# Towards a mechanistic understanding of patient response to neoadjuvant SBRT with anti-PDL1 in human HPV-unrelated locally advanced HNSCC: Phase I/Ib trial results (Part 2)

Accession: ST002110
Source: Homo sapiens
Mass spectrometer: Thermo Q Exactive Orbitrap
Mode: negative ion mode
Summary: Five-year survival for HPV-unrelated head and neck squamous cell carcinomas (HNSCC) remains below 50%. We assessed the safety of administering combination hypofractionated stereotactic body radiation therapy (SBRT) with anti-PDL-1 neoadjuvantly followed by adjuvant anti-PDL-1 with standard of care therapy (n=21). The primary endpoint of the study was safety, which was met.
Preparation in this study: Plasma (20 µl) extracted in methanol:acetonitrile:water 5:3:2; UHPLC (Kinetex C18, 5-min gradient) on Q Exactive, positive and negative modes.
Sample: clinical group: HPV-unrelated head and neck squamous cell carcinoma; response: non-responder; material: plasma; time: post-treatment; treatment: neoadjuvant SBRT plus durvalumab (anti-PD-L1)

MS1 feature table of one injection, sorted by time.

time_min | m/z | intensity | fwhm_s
0.78 | 460.928 | 1.6e4 | 2
0.78 | 187.097 | 2.1e5 | 2
0.78 | 234.982 | 1.6e5 | 8
0.78 | 113.021 | 1.1e5 | 5
0.78 | 285.096 | 1.0e5 | 2
0.78 | 115.919 | 9.5e4 | 7
0.78 | 145.049 | 7.7e4 | 3
0.78 | 339.067 | 7.5e4 | 2
0.78 | 229.019 | 7.0e4 | 2
0.78 | 278.924 | 6.3e4 | 3
0.78 | 127.039 | 5.3e4 | 2
0.78 | 353.083 | 3.7e4 | 2
0.78 | 322.914 | 3.1e4 | 5
0.78 | 81.033 | 3.1e4 | 3
0.78 | 346.912 | 2.9e4 | 2
0.78 | 358.912 | 2.7e4 | 3
0.78 | 185.081 | 2.1e4 | 4
0.78 | 242.943 | 1.9e4 | 4
0.79 | 300.953 | 2.0e5 | 3
0.79 | 368.940 | 1.7e5 | 3
0.79 | 394.917 | 1.6e5 | 2
0.79 | 422.912 | 1.5e5 | 3
0.79 | 167.032 | 1.2e5 | 3
0.79 | 276.908 | 1.1e5 | 2
0.79 | 462.905 | 9.6e4 | 2
0.79 | 408.933 | 8.9e4 | 2
0.79 | 164.956 | 8.7e4 | 11
0.79 | 87.044 | 7.9e4 | 5
0.79 | 128.979 | 7.7e4 | 3
0.79 | 344.896 | 7.6e4 | 2
0.79 | 234.923 | 7.2e4 | 3
0.79 | 460.889 | 7.2e4 | 2
0.79 | 254.926 | 6.4e4 | 5
0.79 | 724.714 | 6.0e4 | 3
0.79 | 528.876 | 5.8e4 | 2
0.79 | 476.921 | 5.6e4 | 2
0.79 | 235.020 | 5.6e4 | 2
0.79 | 293.062 | 5.5e4 | 2
0.79 | 530.892 | 5.5e4 | 3
0.79 | 302.911 | 5.3e4 | 2
0.79 | 316.901 | 5.2e4 | 2
0.79 | 314.969 | 5.2e4 | 4
0.79 | 246.981 | 5.1e4 | 5
0.79 | 361.049 | 4.0e4 | 2
0.79 | 500.881 | 3.9e4 | 2
0.79 | 412.883 | 3.7e4 | 3
0.79 | 544.908 | 3.6e4 | 3
0.79 | 290.924 | 3.6e4 | 4
0.79 | 596.864 | 3.6e4 | 2
0.79 | 307.958 | 3.5e4 | 7
0.79 | 474.905 | 3.5e4 | 2
0.79 | 261.051 | 3.3e4 | 2
0.79 | 370.899 | 3.3e4 | 2
0.79 | 278.906 | 3.2e4 | 2
0.79 | 342.904 | 3.1e4 | 2
0.79 | 452.876 | 3.1e4 | 2
0.79 | 280.921 | 3.0e4 | 4
0.79 | 542.892 | 3.0e4 | 2
0.79 | 384.889 | 2.9e4 | 2
0.79 | 410.951 | 2.8e4 | 2
0.79 | 318.943 | 2.7e4 | 3
0.79 | 422.949 | 2.6e4 | 2
0.79 | 209.079 | 2.4e4 | 2
0.79 | 296.952 | 2.4e4 | 5
0.79 | 568.870 | 2.3e4 | 2
0.79 | 144.922 | 2.3e4 | 4
0.79 | 304.927 | 2.2e4 | 3
0.79 | 217.029 | 2.0e4 | 3
0.79 | 176.983 | 1.9e4 | 8
0.79 | 147.029 | 1.9e4 | 10
0.79 | 372.914 | 1.7e4 | 2
0.79 | 310.968 | 1.6e4 | 6
0.79 | 364.940 | 1.5e4 | 2
0.79 | 328.985 | 1.5e4 | 2
0.79 | 203.947 | 1.5e4 | 10
0.79 | 316.928 | 1.5e4 | 2
0.80 | 324.914 | 1.7e5 | 3
0.80 | 208.920 | 1.5e5 | 3
0.80 | 272.958 | 1.3e5 | 4
0.80 | 340.946 | 1.2e5 | 3
0.80 | 392.902 | 1.2e5 | 2
0.80 | 248.913 | 1.0e5 | 3
0.80 | 364.907 | 8.7e4 | 3
0.80 | 160.935 | 6.4e4 | 2
0.80 | 162.967 | 6.3e4 | 7
0.80 | 270.960 | 5.7e4 | 6
0.80 | 210.918 | 5.2e4 | 3
0.80 | 432.894 | 5.2e4 | 3
0.80 | 142.948 | 5.0e4 | 6
0.80 | 225.074 | 4.9e4 | 3
0.80 | 338.930 | 4.9e4 | 4
0.80 | 342.963 | 4.6e4 | 3
0.80 | 406.917 | 4.3e4 | 3
0.80 | 114.933 | 4.2e4 | 15
0.80 | 314.885 | 4.1e4 | 3
0.80 | 274.916 | 3.8e4 | 3
0.80 | 132.922 | 3.6e4 | 8
0.80 | 430.878 | 3.5e4 | 3
0.80 | 142.995 | 3.5e4 | 5
0.80 | 498.866 | 3.4e4 | 2
0.80 | 314.927 | 3.2e4 | 12
0.80 | 186.938 | 3.1e4 | 7
0.80 | 250.910 | 2.9e4 | 4
0.80 | 514.898 | 2.8e4 | 2
0.80 | 99.924 | 2.8e4 | 13
0.80 | 340.888 | 2.6e4 | 3
0.80 | 206.897 | 2.5e4 | 6
0.80 | 348.908 | 2.2e4 | 3
0.80 | 294.939 | 2.0e4 | 8
0.80 | 248.940 | 1.9e4 | 3
0.80 | 146.982 | 1.8e4 | 4
0.80 | 206.928 | 4.6e4 | 4
0.81 | 256.927 | 2.1e5 | 4
0.81 | 296.919 | 1.4e5 | 4
0.81 | 150.961 | 8.9e4 | 5
0.81 | 92.927 | 7.5e4 | 5
0.81 | 362.891 | 6.4e4 | 3
0.81 | 74.960 | 6.4e4 | 7
0.81 | 118.950 | 5.0e4 | 5
0.81 | 94.924 | 4.7e4 | 6
0.81 | 402.883 | 3.1e4 | 3
0.81 | 446.911 | 2.9e4 | 3
0.81 | 226.931 | 2.7e4 | 4
0.81 | 262.929 | 2.5e4 | 4
0.81 | 154.927 | 2.4e4 | 6
0.81 | 76.957 | 2.3e4 | 6
0.81 | 380.940 | 2.2e4 | 5
0.81 | 312.893 | 1.7e4 | 3
0.81 | 392.855 | 1.7e4 | 2
0.81 | 444.894 | 1.6e4 | 2
0.81 | 328.901 | 1.6e4 | 2
0.81 | 247.056 | 1.5e4 | 5
0.81 | 120.947 | 1.2e4 | 2
0.81 | 320.912 | 9.8e3 | 3
0.81 | 196.899 | 8.7e3 | 4
0.82 | 188.938 | 1.9e5 | 5
0.82 | 204.970 | 1.8e5 | 5
0.82 | 180.925 | 1.5e5 | 5
0.82 | 100.984 | 1.5e5 | 6
0.82 | 294.903 | 1.1e5 | 4
0.82 | 230.947 | 1.1e5 | 4
0.82 | 334.896 | 1.0e5 | 3
0.82 | 274.977 | 9.3e4 | 5
0.82 | 268.924 | 9.2e4 | 4
0.82 | 246.898 | 7.3e4 | 5
0.82 | 286.890 | 7.2e4 | 4
0.82 | 270.942 | 6.6e4 | 5
0.82 | 400.867 | 6.2e4 | 4
0.82 | 220.918 | 5.8e4 | 5
0.82 | 144.974 | 4.8e4 | 4
0.82 | 182.922 | 4.5e4 | 5
0.82 | 168.972 | 4.1e4 | 6
0.82 | 310.935 | 3.9e4 | 4
0.82 | 222.936 | 3.8e4 | 5
0.82 | 176.974 | 3.3e4 | 4
0.82 | 272.901 | 3.2e4 | 4
0.82 | 244.905 | 3.2e4 | 5
0.82 | 244.963 | 3.1e4 | 4
0.82 | 352.862 | 3.1e4 | 4
0.82 | 222.915 | 3.1e4 | 5
0.82 | 376.905 | 2.7e4 | 7
0.82 | 204.913 | 2.7e4 | 5
0.82 | 378.922 | 2.6e4 | 3
0.82 | 198.892 | 2.6e4 | 5
0.82 | 230.986 | 2.6e4 | 5
0.82 | 272.921 | 2.5e4 | 4
0.82 | 158.943 | 2.5e4 | 5
0.82 | 248.895 | 2.3e4 | 4
0.82 | 288.887 | 2.2e4 | 4
0.82 | 238.884 | 2.1e4 | 4
0.82 | 506.831 | 2.1e4 | 2
0.82 | 224.915 | 2.0e4 | 5
0.82 | 310.877 | 1.9e4 | 3
0.82 | 156.964 | 1.8e4 | 5
0.82 | 252.925 | 1.7e4 | 5
0.82 | 200.889 | 1.6e4 | 4
0.82 | 612.796 | 1.6e4 | 2
0.82 | 334.930 | 1.5e4 | 4
0.82 | 458.826 | 1.5e4 | 2
0.82 | 352.945 | 1.4e4 | 2
0.82 | 240.881 | 1.4e4 | 3
0.82 | 290.902 | 1.3e4 | 4
0.82 | 244.874 | 1.2e4 | 5
0.82 | 416.842 | 1.2e4 | 2
0.82 | 220.944 | 1.1e4 | 3
0.82 | 159.014 | 1.1e4 | 3
0.83 | 178.933 | 2.6e4 | 4
0.83 | 202.953 | 1.7e4 | 4
0.83 | 184.949 | 1.6e4 | 5
0.83 | 198.936 | 1.0e4 | 3
0.84 | 164.977 | 3.7e4 | 5
0.84 | 124.982 | 1.7e4 | 5
0.84 | 200.954 | 1.6e4 | 4
0.84 | 184.967 | 2.5e4 | 5
0.84 | 178.902 | 1.7e4 | 5
0.84 | 138.998 | 1.6e4 | 4
0.84 | 262.907 | 1.5e4 | 4
0.84 | 140.977 | 1.4e4 | 5
0.84 | 405.028 | 1.2e4 | 6
0.84 | 240.947 | 1.2e4 | 3
0.84 | 196.935 | 1.1e4 | 3
0.84 | 328.879 | 1.0e4 | 2
0.84 | 151.000 | 8.7e3 | 3
0.85 | 182.988 | 3.4e4 | 6
0.85 | 194.905 | 1.6e4 | 5
0.85 | 250.975 | 1.0e4 | 5
0.85 | 118.941 | 8.7e3 | 4
0.86 | 136.890 | 1.8e5 | 4
0.86 | 122.966 | 8.9e4 | 5
0.86 | 135.893 | 5.8e4 | 3
0.86 | 166.956 | 5.1e4 | 5
0.86 | 132.981 | 4.2e4 | 6
0.86 | 248.978 | 2.9e4 | 8
0.86 | 132.899 | 2.2e4 | 4
0.86 | 156.942 | 1.8e4 | 4
0.86 | 137.891 | 1.7e4 | 3
0.86 | 214.948 | 1.6e4 | 7
0.86 | 310.979 | 1.2e4 | 7
0.86 | 150.888 | 1.1e4 | 3
0.86 | 90.932 | 1.1e4 | 4
0.86 | 186.953 | 1.0e4 | 4
0.86 | 224.930 | 9.9e3 | 2
0.87 | 202.048 | 5.7e4 | 2
0.87 | 248.054 | 5.7e4 | 2
0.87 | 188.905 | 2.7e4 | 9
0.87 | 156.920 | 1.9e4 | 7
0.87 | 268.959 | 1.3e4 | 4
0.87 | 184.937 | 1.2e4 | 3
0.87 | 138.909 | 1.2e4 | 4
0.87 | 135.030 | 1.7e5 | 2
0.87 | 115.039 | 1.6e5 | 3
0.87 | 243.062 | 4.5e4 | 2
0.87 | 90.970 | 4.5e4 | 4
0.87 | 238.067 | 3.6e4 | 2
0.87 | 151.025 | 2.1e4 | 3
0.87 | 104.034 | 1.7e4 | 6
0.87 | 96.987 | 1.0e4 | 3
0.87 | 289.937 | 1.0e4 | 9
0.87 | 116.948 | 9.0e3 | 9
0.88 | 198.074 | 2.0e5 | 2
0.88 | 170.079 | 4.7e4 | 2
0.88 | 118.925 | 3.0e4 | 14
0.88 | 212.090 | 2.3e4 | 2
0.88 | 762.690 | 1.7e4 | 11
0.88 | 159.065 | 1.7e4 | 10
0.88 | 188.045 | 1.5e4 | 2
0.88 | 98.954 | 1.1e4 | 12
0.88 | 116.958 | 1.0e4 | 3
0.88 | 118.931 | 1.0e4 | 9
0.88 | 196.910 | 9.8e3 | 10
0.88 | 95.979 | 9.5e3 | 8
0.88 | 200.836 | 9.5e3 | 6
0.88 | 188.100 | 9.1e3 | 2
0.88 | 113.059 | 8.8e3 | 3
0.88 | 207.945 | 8.6e3 | 4
0.88 | 102.987 | 8.5e3 | 4
0.89 | 255.087 | 1.1e5 | 5
0.89 | 674.737 | 5.9e4 | 5
0.89 | 740.708 | 3.0e4 | 4
0.89 | 714.685 | 2.2e4 | 5
0.89 | 848.752 | 2.2e4 | 5
0.89 | 765.840 | 2.2e4 | 2
0.89 | 754.703 | 2.1e4 | 4
0.89 | 780.726 | 1.4e4 | 4
0.89 | 185.081 | 1.4e4 | 8
0.89 | 472.886 | 7.9e4 | 5
0.89 | 81.033 | 9.6e3 | 7
0.89 | 88.011 | 8.9e3 | 6
0.89 | 168.040 | 8.6e3 | 1
0.90 | 126.942 | 3.3e4 | 3
0.90 | 126.019 | 1.0e4 | 5
0.90 | 99.027 | 8.5e3 | 1
0.91 | 80.000 | 4.4e4 | 2
0.91 | 118.003 | 2.4e4 | 5
0.91 | 83.000 | 1.6e4 | 31
0.91 | 694.766 | 1.8e5 | 5
0.91 | 656.726 | 8.0e4 | 5
0.91 | 462.842 | 7.5e4 | 7
0.91 | 718.727 | 7.2e4 | 4
0.91 | 692.703 | 6.9e4 | 5
0.91 | 99.990 | 6.1e4 | 10
0.91 | 166.896 | 5.7e4 | 5
0.91 | 198.839 | 5.2e4 | 10
0.91 | 748.737 | 5.0e4 | 7
0.91 | 732.722 | 4.5e4 | 6
0.91 | 716.747 | 4.5e4 | 5
0.91 | 261.941 | 3.0e4 | 13
0.91 | 764.732 | 2.8e4 | 5
0.91 | 804.788 | 2.7e4 | 4
0.91 | 129.018 | 2.7e4 | 9
0.91 | 82.016 | 1.8e4 | 18
0.91 | 792.825 | 1.7e4 | 6
0.91 | 256.091 | 1.7e4 | 5
0.91 | 838.843 | 1.7e4 | 3
0.91 | 145.086 | 1.5e4 | 10
0.91 | 121.050 | 1.4e4 | 8
0.91 | 112.998 | 1.4e4 | 11
0.91 | 76.968 | 1.4e4 | 10
0.91 | 107.011 | 1.3e4 | 7
0.91 | 170.056 | 1.2e4 | 4
0.91 | 246.977 | 1.2e4 | 8
0.91 | 473.889 | 1.2e4 | 4
0.91 | 712.717 | 1.1e4 | 3
0.91 | 128.045 | 1.1e4 | 3
0.91 | 221.121 | 9.3e3 | 7
0.91 | 159.101 | 9.2e3 | 3
0.92 | 94.979 | 1.9e5 | 13
0.92 | 710.738 | 1.6e5 | 10
0.92 | 253.809 | 1.6e5 | 33
0.92 | 91.029 | 1.5e5 | 3
0.92 | 162.892 | 8.9e4 | 48
0.92 | 194.891 | 8.1e4 | 11
0.92 | 196.842 | 7.3e4 | 12
0.92 | 826.772 | 7.1e4 | 5
0.92 | 712.688 | 7.1e4 | 11
0.92 | 159.893 | 6.0e4 | 14
0.92 | 160.892 | 5.5e4 | 56
0.92 | 156.894 | 5.2e4 | 15
0.92 | 650.711 | 4.4e4 | 8
0.92 | 164.894 | 3.8e4 | 14
0.92 | 158.892 | 3.7e4 | 13
0.92 | 126.861 | 2.8e4 | 3
0.92 | 202.949 | 2.7e4 | 6
0.92 | 694.701 | 2.6e4 | 5
0.92 | 267.073 | 2.6e4 | 2
0.92 | 165.055 | 2.1e4 | 6
0.92 | 724.776 | 2.1e4 | 3
0.92 | 686.689 | 2.0e4 | 8
0.92 | 184.863 | 1.9e4 | 4
0.92 | 210.886 | 1.6e4 | 4
0.92 | 734.697 | 1.6e4 | 3
0.92 | 169.061 | 1.5e4 | 8
0.92 | 133.039 | 1.4e4 | 11
0.92 | 570.848 | 1.4e4 | 4
0.92 | 208.907 | 1.3e4 | 7
0.92 | 210.866 | 1.3e4 | 6
0.92 | 124.039 | 1.2e4 | 5
0.92 | 127.075 | 1.1e4 | 3
0.92 | 235.962 | 1.0e4 | 5
0.92 | 140.034 | 9.9e3 | 5
0.92 | 857.701 | 9.4e3 | 5
0.92 | 239.016 | 8.4e3 | 3
0.92 | 178.942 | 7.7e3 | 6
0.92 | 774.707 | 6.8e3 | 2
0.92 | 288.778 | 1.9e4 | 49
0.92 | 99.007 | 1.9e4 | 11
0.92 | 83.032 | 1.3e4 | 7
0.92 | 153.029 | 8.3e3 | 3
0.93 | 636.759 | 2.3e4 | 7
0.93 | 172.957 | 1.4e4 | 11
0.94 | 752.680 | 2.6e4 | 7
0.94 | 303.952 | 2.2e4 | 12
0.94 | 861.707 | 1.4e4 | 6
0.94 | 158.126 | 1.1e4 | 7
0.94 | 292.773 | 1.5e4 | 9
0.94 | 149.034 | 1.1e4 | 3
0.94 | 228.964 | 1.0e4 | 4
0.95 | 119.033 | 1.2e4 | 5
0.95 | 111.044 | 9.1e3 | 4
0.95 | 66.008 | 6.2e4 | 14
0.95 | 132.019 | 1.3e4 | 6
0.95 | 79.016 | 1.3e4 | 4
0.95 | 117.019 | 1.3e4 | 2
0.95 | 123.030 | 1.0e4 | 6
0.96 | 199.097 | 9.0e3 | 5
0.97 | 131.070 | 2.9e4 | 12
0.97 | 718.699 | 2.1e4 | 8
0.97 | 554.853 | 1.9e4 | 6
0.97 | 248.934 | 1.9e4 | 10
0.97 | 155.107 | 1.4e4 | 7
0.97 | 210.900 | 1.4e4 | 6
0.97 | 206.861 | 1.3e4 | 4
0.97 | 149.936 | 1.1e4 | 3
0.97 | 256.236 | 1.1e4 | 6
0.97 | 203.022 | 1.1e4 | 3
0.97 | 742.755 | 1.1e4 | 3
0.97 | 794.728 | 1.0e4 | 2
0.97 | 191.056 | 7.7e3 | 3
0.97 | 762.745 | 7.7e3 | 3
0.97 | 145.050 | 1.9e4 | 4
0.97 | 159.014 | 1.8e4 | 14
0.98 | 88.039 | 8.1e3 | 4
0.99 | 740.759 | 4.6e4 | 8
0.99 | 126.946 | 4.2e4 | 10
0.99 | 310.775 | 3.0e4 | 3
0.99 | 668.719 | 2.3e4 | 7
0.99 | 731.699 | 2.1e4 | 10
0.99 | 122.031 | 1.9e4 | 15
0.99 | 652.742 | 1.6e4 | 5
0.99 | 135.044 | 1.5e4 | 5
0.99 | 762.656 | 1.3e4 | 6
0.99 | 190.928 | 1.0e4 | 2
0.99 | 157.061 | 9.9e3 | 9
0.99 | 420.676 | 8.6e3 | 6
0.99 | 91.029 | 1.6e5 | 4
0.99 | 201.025 | 5.4e4 | 15
0.99 | 127.022 | 3.9e4 | 3
0.99 | 117.029 | 1.4e4 | 7
0.99 | 169.086 | 1.3e4 | 11
0.99 | 133.050 | 1.3e4 | 8
